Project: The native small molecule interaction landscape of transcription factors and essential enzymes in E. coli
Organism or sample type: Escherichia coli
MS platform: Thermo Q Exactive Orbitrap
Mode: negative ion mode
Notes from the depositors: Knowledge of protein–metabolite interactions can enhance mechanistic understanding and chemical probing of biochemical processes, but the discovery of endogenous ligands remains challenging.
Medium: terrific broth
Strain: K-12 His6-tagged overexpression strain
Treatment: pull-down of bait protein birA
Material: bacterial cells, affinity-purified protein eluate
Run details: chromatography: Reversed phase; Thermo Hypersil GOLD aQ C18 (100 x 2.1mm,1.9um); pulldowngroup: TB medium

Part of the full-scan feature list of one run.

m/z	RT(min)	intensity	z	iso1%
290.894	0.15	1.0e4	-	-
119.049	0.17	1.0e4	-	-
311.223	0.21	1.0e4	-	-
147.044	0.21	1.0e4	-	-
130.094	0.21	9.4e3	-	-
282.948	0.23	1.6e4	-	-
229.180	0.23	8.3e3	-	-
236.173	0.27	1.1e4	-	-
170.118	0.30	1.3e4	-	-
298.247	0.30	1.2e4	-	-
1281.973	0.30	1.1e4	-	-
274.880	0.34	8.0e4	-	-
194.977	0.34	1.6e4	-	-
138.909	0.34	1.3e4	-	-
275.880	0.34	1.2e4	-	-
492.808	0.34	1.1e4	-	-
142.899	0.34	9.3e3	-	-
197.987	0.36	1.3e4	-	-
264.160	0.36	1.1e4	-	-
295.227	0.36	9.4e3	-	-
352.857	0.38	1.3e4	-	-
270.904	0.38	1.0e4	-	-
180.841	0.40	2.3e4	-	-
348.867	0.40	1.2e4	-	-
267.160	0.40	8.5e3	-	-
197.902	0.42	2.5e4	-	-
178.843	0.45	2.0e4	-	-
194.833	0.45	1.5e4	-	-
197.909	0.45	1.2e4	-	-
149.951	0.45	1.1e4	-	-
107.049	0.45	1.1e4	-	-
237.149	0.49	1.1e4	-	-
120.081	0.51	1.2e4	-	-
131.045	0.51	1.0e4	-	-
157.013	0.51	9.8e3	-	-
269.103	0.53	9.3e3	-	-
151.987	0.55	9.0e3	-	-
255.160	0.57	1.3e4	-	-
236.173	0.57	1.2e4	-	-
336.816	0.57	1.0e4	-	-
193.107	0.57	1.0e4	-	-
297.047	0.60	1.2e4	-	-
277.144	0.60	1.0e4	-	-
270.252	0.60	1.0e4	-	-
193.050	0.60	9.5e3	-	-
121.069	0.62	1.2e4	-	-
168.019	0.62	1.1e4	-	-
283.228	0.62	1.0e4	-	-
237.113	0.62	9.1e3	-	-
286.002	0.64	3.7e4	-	-
146.992	0.64	1.6e4	-	-
274.887	0.64	1.1e4	-	-
233.924	0.68	1.4e4	-	-
270.904	0.68	1.2e4	-	-
368.871	0.68	1.2e4	-	-
267.991	0.68	1.0e4	-	-
144.991	0.68	9.9e3	-	-
161.912	0.70	4.8e4	-	-
217.853	0.70	1.6e4	-	-
192.853	0.70	1.2e4	-	-
141.029	0.70	1.2e4	-	-
214.152	0.70	9.2e3	-	-
216.853	0.72	6.5e4	-	-
216.033	0.72	1.3e4	-	-
161.063	0.72	1.2e4	-	-
201.131	0.72	1.1e4	-	-
200.136	0.72	1.1e4	-	-
147.044	0.72	9.9e3	-	-
142.899	0.75	1.3e4	-	-
168.029	0.75	1.2e4	-	-
239.165	0.75	1.2e4	-	-
267.160	0.75	8.6e3	-	-
237.149	0.79	9.3e3	-	-
241.976	0.81	5.8e4	-	-
284.867	0.81	1.7e4	-	-
290.893	0.81	1.6e4	-	-
107.049	0.81	1.2e4	-	-
231.006	0.81	1.1e4	-	-
269.103	0.83	1.4e4	-	-
190.858	0.89	5.4e4	-	-
237.061	0.91	1.1e5	-	-
249.061	0.91	1.1e5	-	-
263.077	0.91	1.0e5	-	-
105.018	0.91	1.0e5	-	-
218.041	0.91	1.0e5	-	-
251.077	0.91	9.8e4	-	-
217.035	0.91	9.6e4	-	-
209.066	0.91	9.1e4	-	-
243.051	0.91	8.8e4	-	-
196.024	0.91	8.4e4	-	-
295.103	0.91	8.4e4	-	-
157.013	0.91	8.3e4	-	-
204.025	0.91	8.0e4	-	-
281.087	0.91	7.6e4	-	-
120.995	0.91	6.9e4	-	-
322.089	0.91	6.7e4	-	-
229.035	0.91	6.5e4	-	-
210.040	0.91	6.4e4	-	-
247.045	0.91	6.2e4	-	-
235.045	0.91	6.1e4	-	-
173.008	0.91	6.0e4	-	-
259.046	0.91	5.7e4	-	-
371.155	0.91	5.6e4	-	-
134.935	0.91	5.5e4	-	-
199.024	0.91	5.3e4	-	-
341.145	0.93	1.2e5	-	-
405.153	0.93	1.2e5	-	-
197.894	0.93	9.7e4	-	-
325.150	0.93	9.4e4	-	-
295.818	0.93	9.0e4	-	-
331.116	0.93	8.7e4	-	-
355.161	0.93	7.9e4	-	-
263.113	0.93	7.9e4	-	-
275.077	0.93	7.6e4	-	-
387.187	0.93	7.0e4	-	-
415.182	0.93	6.8e4	-	-
385.171	0.93	5.9e4	-	-
323.134	0.95	1.2e5	-	-
182.081	0.95	1.1e5	-	-
277.093	0.95	1.1e5	-	-
241.997	0.95	1.1e5	-	-
247.082	0.95	1.1e5	-	-
169.050	0.95	1.0e5	-	-
154.997	0.95	1.0e5	-	-
257.066	0.95	9.4e4	-	-
307.140	0.95	9.3e4	-	-
170.118	0.95	9.3e4	-	-
361.150	0.95	9.0e4	-	-
337.150	0.95	9.0e4	-	-
124.039	0.95	8.5e4	-	-
412.193	0.95	8.5e4	-	-
338.157	0.95	8.4e4	-	-
443.213	0.95	8.0e4	-	-
289.093	0.95	8.0e4	-	-
367.161	0.95	7.9e4	-	-
397.171	0.95	6.9e4	-	-
271.082	0.95	6.2e4	-	-
153.018	0.95	6.1e4	-	-
138.055	0.95	5.3e4	-	-
184.061	0.97	1.2e5	-	-
167.034	0.97	1.2e5	-	-
226.986	0.97	1.1e5	-	-
244.119	0.97	1.1e5	-	-
261.098	0.97	1.1e5	-	-
155.034	0.97	1.0e5	-	-
228.087	0.97	1.0e5	-	-
287.113	0.97	1.0e5	-	-
210.076	0.97	1.0e5	-	-
139.002	0.97	1.0e5	-	-
271.118	0.97	9.8e4	-	-
201.112	0.97	9.7e4	-	-
246.073	0.97	9.6e4	-	-
241.071	0.97	9.4e4	-	-
305.124	0.97	9.2e4	-	-
196.097	0.97	9.1e4	-	-
229.108	0.97	8.9e4	-	-
278.994	0.97	8.9e4	-	-
225.076	0.97	8.6e4	-	-
209.045	0.97	8.6e4	-	-
183.065	0.97	8.5e4	-	-
166.050	0.97	8.4e4	-	-
215.128	0.97	8.4e4	-	-
229.144	0.97	8.0e4	-	-
140.034	0.97	7.5e4	-	-
255.087	0.97	7.2e4	-	-
247.118	0.97	7.1e4	-	-
317.124	0.97	6.9e4	-	-
301.129	0.97	6.8e4	-	-
181.013	0.97	6.5e4	-	-
226.072	0.97	5.8e4	-	-
160.896	0.99	1.2e5	-	-
253.082	0.99	1.1e5	-	-
165.055	0.99	1.1e5	-	-
159.102	0.99	9.8e4	-	-
257.139	0.99	8.1e4	-	-
211.097	0.99	7.5e4	-	-
341.124	0.99	5.7e4	-	-
563.817	1.03	1.2e5	-	-
460.878	1.03	1.2e5	-	-
147.065	1.03	8.8e4	-	-
145.086	1.05	1.2e5	-	-
198.983	1.05	1.2e5	-	-
152.977	1.05	1.0e5	-	-
227.165	1.07	1.2e5	-	-
136.982	1.07	1.1e5	-	-
212.961	1.07	8.8e4	-	-
1010.672	1.09	1.2e5	-	-
841.718	1.09	1.1e5	-	-
137.026	1.09	1.1e5	-	-
906.730	1.09	1.1e5	-	-
1222.598	1.11	1.2e5	-	-
734.792	1.11	1.2e5	-	-
401.910	1.11	1.1e5	-	-
470.871	1.11	1.1e5	-	-
124.982	1.11	1.0e5	-	-
754.415	1.13	1.2e5	3	142
620.810	1.13	1.2e5	-	-
540.823	1.13	1.1e5	-	-
269.958	1.15	9.7e4	-	-
134.972	1.17	1.2e5	-	-
951.687	1.17	1.2e5	-	-
203.986	1.17	9.9e4	-	-
454.351	1.17	9.6e4	-	-
295.405	1.17	9.3e4	-	-
648.772	1.17	8.4e4	-	-
575.803	1.19	1.1e5	-	-
547.326	1.19	8.4e4	-	-
476.836	1.21	1.1e5	-	-
199.954	1.21	8.2e4	-	-
147.065	1.23	7.4e4	-	-
186.938	1.23	6.6e4	-	-
119.034	1.23	6.2e4	-	-
166.039	1.25	8.2e4	-	-
127.896	1.25	5.8e4	-	-
190.943	1.25	5.3e4	-	-
226.931	1.27	7.3e4	-	-
313.917	1.27	5.8e4	-	-
340.909	1.27	5.2e4	-	-
350.839	1.29	5.2e4	-	-
207.953	1.29	4.9e4	-	-
324.859	1.29	4.5e4	-	-
167.037	1.33	4.3e4	-	-
456.803	1.35	5.2e4	-	-
390.831	1.37	7.5e4	-	-
238.928	1.37	7.3e4	-	-
296.908	1.37	3.6e4	-	-
123.007	1.41	3.8e4	-	-
122.031	1.41	3.1e4	-	-
284.867	1.43	1.1e5	-	-
243.087	1.43	3.1e4	-	-
244.874	1.45	1.1e5	-	-
147.029	1.45	7.5e4	-	-
159.102	1.45	4.2e4	-	-
202.071	1.45	3.6e4	-	-
218.895	1.45	2.9e4	-	-
116.070	1.47	4.4e4	-	-
112.039	1.47	4.3e4	-	-
189.039	1.47	3.4e4	-	-
111.007	1.47	3.4e4	-	-
130.058	1.47	2.9e4	-	-
223.118	1.47	2.3e4	-	-
133.049	1.49	8.8e4	-	-
175.060	1.49	8.7e4	-	-
219.087	1.49	5.2e4	-	-
203.055	1.49	4.9e4	-	-
217.071	1.49	4.6e4	-	-
261.134	1.49	3.5e4	-	-
247.082	1.49	3.4e4	-	-
275.113	1.49	3.1e4	-	-
229.071	1.49	2.9e4	-	-
212.834	1.49	2.9e4	-	-
235.118	1.49	2.8e4	-	-
214.832	1.49	2.6e4	-	-
245.066	1.49	2.4e4	-	-
171.029	1.49	2.2e4	-	-
125.899	1.51	1.1e5	-	-
277.129	1.51	1.0e5	-	-
126.018	1.51	6.6e4	-	-
245.103	1.51	6.5e4	-	-
259.118	1.51	5.6e4	-	-
289.129	1.51	4.7e4	-	-
169.848	1.51	3.8e4	-	-
215.055	1.51	2.9e4	-	-
167.850	1.51	2.2e4	-	-
273.098	1.51	2.1e4	-	-
287.113	1.51	1.9e4	-	-
331.283	1.53	2.3e4	-	-
206.897	1.53	2.1e4	-	-
137.034	1.55	2.5e4	-	-
198.040	1.57	6.7e4	-	-
168.029	1.57	3.1e4	-	-
195.138	1.57	2.0e4	-	-
170.081	1.59	1.2e5	-	-
126.091	1.59	4.5e4	-	-
228.124	1.59	2.4e4	-	-
158.089	1.59	2.3e4	-	-
123.080	1.59	1.5e4	-	-
152.034	1.63	5.3e4	-	-
116.938	1.63	1.6e4	-	-
109.039	1.65	1.8e4	-	-
417.861	1.68	2.0e4	-	-
324.914	1.68	1.4e4	-	-
214.942	1.70	1.8e4	-	-
137.891	1.70	1.7e4	-	-
243.159	1.70	1.6e4	-	-
352.862	1.70	1.6e4	-	-
858.717	1.72	2.3e4	-	-
719.262	1.72	1.8e4	-	-
169.015	1.72	1.6e4	-	-
686.777	1.72	1.5e4	-	-
190.980	1.74	2.0e4	-	-
209.118	1.74	1.8e4	-	-
234.932	1.74	1.7e4	-	-
156.920	1.76	5.9e4	-	-
146.081	1.76	3.5e4	-	-
633.294	1.76	1.9e4	-	-
368.383	1.76	1.8e4	-	-
653.794	1.76	1.6e4	-	-
116.042	1.76	1.6e4	-	-
873.701	1.76	1.5e4	-	-
197.902	1.78	1.6e4	-	-
932.700	1.78	1.6e4	-	-
242.944	1.80	1.8e4	-	-
630.784	1.80	1.6e4	-	-
125.899	1.82	2.8e4	-	-
118.028	1.87	2.1e4	-	-
174.949	1.87	1.9e4	-	-
187.115	1.87	1.5e4	-	-
242.883	1.89	1.6e4	-	-
133.065	1.89	1.4e4	-	-
270.215	1.89	1.3e4	-	-
188.100	1.89	1.2e4	-	-
117.045	1.93	1.4e4	-	-
223.097	1.95	1.3e4	-	-
638.771	1.97	1.7e4	-	-
283.118	1.97	1.4e4	-	-
137.096	1.99	1.6e4	-	-
271.228	1.99	1.5e4	-	-
673.765	2.02	1.8e4	-	-
281.139	2.02	1.5e4	-	-
201.149	2.02	1.4e4	-	-
247.170	2.02	1.4e4	-	-
280.880	2.04	3.0e4	-	-
306.859	2.04	2.7e4	-	-
726.747	2.04	1.9e4	-	-
640.779	2.04	1.8e4	-	-
320.872	2.04	1.5e4	-	-
240.887	2.06	4.2e4	-	-
138.940	2.06	2.4e4	-	-
946.663	2.06	1.8e4	-	-
216.903	2.06	1.3e4	-	-
233.191	2.06	1.3e4	-	-
204.912	2.08	5.5e4	-	-
350.870	2.08	4.2e4	-	-
325.293	2.08	2.4e4	-	-
125.034	2.08	1.9e4	-	-
178.933	2.10	5.0e4	-	-
840.698	2.10	2.0e4	-	-
512.809	2.10	1.5e4	-	-
310.877	2.12	3.8e4	-	-
408.854	2.12	2.4e4	-	-
456.834	2.14	2.4e4	-	-
237.134	2.14	1.9e4	-	-
131.045	2.14	1.2e4	-	-
309.171	2.14	9.7e3	-	-
244.905	2.17	6.4e4	-	-
214.908	2.17	3.1e4	-	-
116.958	2.17	2.8e4	-	-
532.805	2.17	1.5e4	-	-
734.734	2.17	1.4e4	-	-
255.087	2.17	1.1e4	-	-
522.806	2.19	2.2e4	-	-
628.770	2.19	2.2e4	-	-
200.941	2.19	1.4e4	-	-
452.816	2.21	1.6e4	-	-
207.050	2.21	1.2e4	-	-
160.948	2.21	1.2e4	-	-
137.096	2.25	1.5e4	-	-
214.189	2.25	1.2e4	-	-
313.165	2.25	1.1e4	-	-
167.107	2.27	1.5e4	-	-
239.201	2.27	1.2e4	-	-
223.118	2.27	1.1e4	-	-
416.842	2.29	3.7e4	-	-
281.878	2.29	3.6e4	-	-
130.925	2.29	2.5e4	-	-
134.046	2.29	2.0e4	-	-
284.898	2.29	1.5e4	-	-
156.951	2.29	1.0e4	-	-
562.798	2.32	1.7e4	-	-
638.770	2.32	1.2e4	-	-
134.060	2.32	9.9e3	-	-
197.987	2.32	9.5e3	-	-
192.925	2.34	2.0e4	-	-
664.745	2.34	1.2e4	-	-
107.049	2.34	1.0e4	-	-
149.933	2.36	1.9e4	-	-
193.923	2.36	1.7e4	-	-
182.930	2.36	1.5e4	-	-
137.891	2.36	1.3e4	-	-
321.870	2.38	2.0e4	-	-
191.070	2.38	1.4e4	-	-
231.175	2.38	1.3e4	-	-
159.083	2.38	1.2e4	-	-
147.044	2.38	1.0e4	-	-
135.080	2.38	9.5e3	-	-
205.086	2.40	1.4e4	-	-
209.154	2.40	1.4e4	-	-
116.024	2.40	1.1e4	-	-
225.076	2.40	1.1e4	-	-
211.170	2.42	1.6e4	-	-
558.780	2.42	1.5e4	-	-
283.228	2.42	1.0e4	-	-
119.049	2.44	1.0e4	-	-
215.906	2.49	3.7e4	-	-
297.959	2.49	1.3e4	-	-
168.102	2.49	1.0e4	-	-
202.890	2.49	9.6e3	-	-
386.845	2.51	1.8e4	-	-
168.910	2.51	1.6e4	-	-
